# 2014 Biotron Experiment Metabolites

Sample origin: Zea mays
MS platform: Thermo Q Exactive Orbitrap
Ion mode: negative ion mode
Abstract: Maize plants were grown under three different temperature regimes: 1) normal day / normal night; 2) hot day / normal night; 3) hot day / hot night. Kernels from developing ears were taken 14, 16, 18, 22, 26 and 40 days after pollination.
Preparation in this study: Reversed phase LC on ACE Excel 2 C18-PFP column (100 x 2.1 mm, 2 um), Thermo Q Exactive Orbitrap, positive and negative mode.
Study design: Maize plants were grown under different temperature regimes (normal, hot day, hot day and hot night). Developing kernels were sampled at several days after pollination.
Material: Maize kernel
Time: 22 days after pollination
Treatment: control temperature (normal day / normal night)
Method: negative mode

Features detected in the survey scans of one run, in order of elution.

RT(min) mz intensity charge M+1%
10.28 660.2237 1.4e5 1 25
10.28 514.2192 9.0e4 1 33
10.28 586.2184 8.6e4 1 31
10.28 935.5108 5.6e4 1 41
10.28 554.2371 4.8e4 - -
10.28 582.2072 3.5e4 1 35
10.28 556.1842 3.3e4 1 48
10.29 654.2069 5.6e4 1 37
10.29 155.0714 5.1e4 - -
10.30 92.0066 2.3e5 - -
10.30 239.0922 1.0e5 1 10
10.30 112.9724 7.7e4 - -
10.30 90.9937 5.0e4 - -
10.31 75.0081 9.5e4 - -
10.31 90.9800 3.3e4 - -
10.32 113.0167 5.2e4 - -
10.32 91.0258 3.2e4 - -
10.33 174.9497 3.5e4 - -
10.34 96.9597 1.8e5 - -
10.34 347.2441 3.7e4 1 24
10.35 89.0240 1.8e5 - -
10.35 75.0081 8.6e4 - -
10.35 181.0870 5.2e4 - -
10.36 93.0075 1.0e5 - -
10.38 96.9597 2.0e5 - -
10.38 159.1026 1.5e5 1 12
10.38 227.0900 6.5e4 - -
10.39 140.9861 9.0e4 - -
10.39 138.0197 8.6e4 1 6
10.39 213.1130 4.9e4 - -
10.40 193.0868 4.3e4 - -
10.40 92.0066 2.3e5 - -
10.40 264.0123 4.1e4 - -
10.41 607.1554 2.9e5 1 32
10.41 675.1422 4.3e4 1 43
10.42 529.1387 6.5e4 1 33
10.43 493.1624 1.3e5 1 30
10.43 146.9610 1.6e5 - -
10.45 129.0194 3.3e4 - -
10.45 75.0081 8.7e4 - -
10.48 112.9987 3.9e5 - -
10.48 138.0197 9.1e4 - -
10.49 173.9260 3.6e4 - -
10.50 96.9597 2.0e5 - -
10.50 379.0099 3.5e4 - -
10.52 91.0126 5.5e4 - -
10.52 112.9540 5.4e4 - -
10.52 84.9902 7.3e4 - -
10.52 211.0973 4.5e4 - -
10.53 113.0111 3.2e4 - -
10.53 96.9597 1.9e5 - -
10.54 92.0066 2.3e5 - -
10.54 101.0241 6.9e4 - -
10.55 215.1285 3.6e5 1 13
10.55 146.9610 1.6e5 - -
10.55 237.1106 8.4e4 1 12
10.56 420.9059 5.0e4 - -
10.58 129.0194 4.1e4 - -
10.58 96.9597 1.9e5 - -
10.58 401.0483 3.1e4 - -
10.59 287.0558 3.8e5 1 16
10.59 333.0611 6.6e4 1 18
10.59 355.0434 5.3e4 - -
10.59 224.9990 3.7e4 - -
10.60 493.1622 9.9e4 1 34
10.61 75.0081 9.0e4 - -
10.61 227.0711 3.5e4 1 14
10.62 301.0718 5.7e4 1 15
10.64 397.2195 1.5e5 1 24
10.64 157.0867 3.4e4 - -
10.65 180.0789 5.0e4 - -
10.65 465.2074 4.4e4 - -
10.65 168.0300 4.1e4 - -
10.65 96.9597 2.0e5 - -
10.65 112.9724 7.2e4 - -
10.66 173.1183 7.9e4 - -
10.67 333.0221 2.1e5 - -
10.68 378.1506 4.3e4 - -
10.69 310.1631 1.7e5 1 16
10.69 210.0407 3.0e4 - -
10.70 449.2761 1.0e5 1 28
10.71 113.0166 5.0e4 - -
10.71 225.1128 4.0e4 - -
10.74 225.1496 1.3e5 1 14
10.74 182.9774 3.7e4 - -
10.75 267.0874 8.5e4 - -
10.75 169.0870 6.0e4 - -
10.77 269.1393 4.5e4 - -
10.78 75.0081 9.1e4 - -
10.78 96.9597 2.0e5 - -
10.79 113.0176 5.7e4 - -
10.80 113.0165 5.2e4 - -
10.80 129.0193 3.5e4 - -
10.81 91.0265 3.2e4 - -
10.82 96.9597 2.0e5 - -
10.82 90.9808 3.1e4 - -
10.84 90.9937 4.8e4 - -
10.84 227.1286 6.0e4 - -
10.84 112.9532 5.6e4 - -
10.85 75.0081 8.2e4 - -
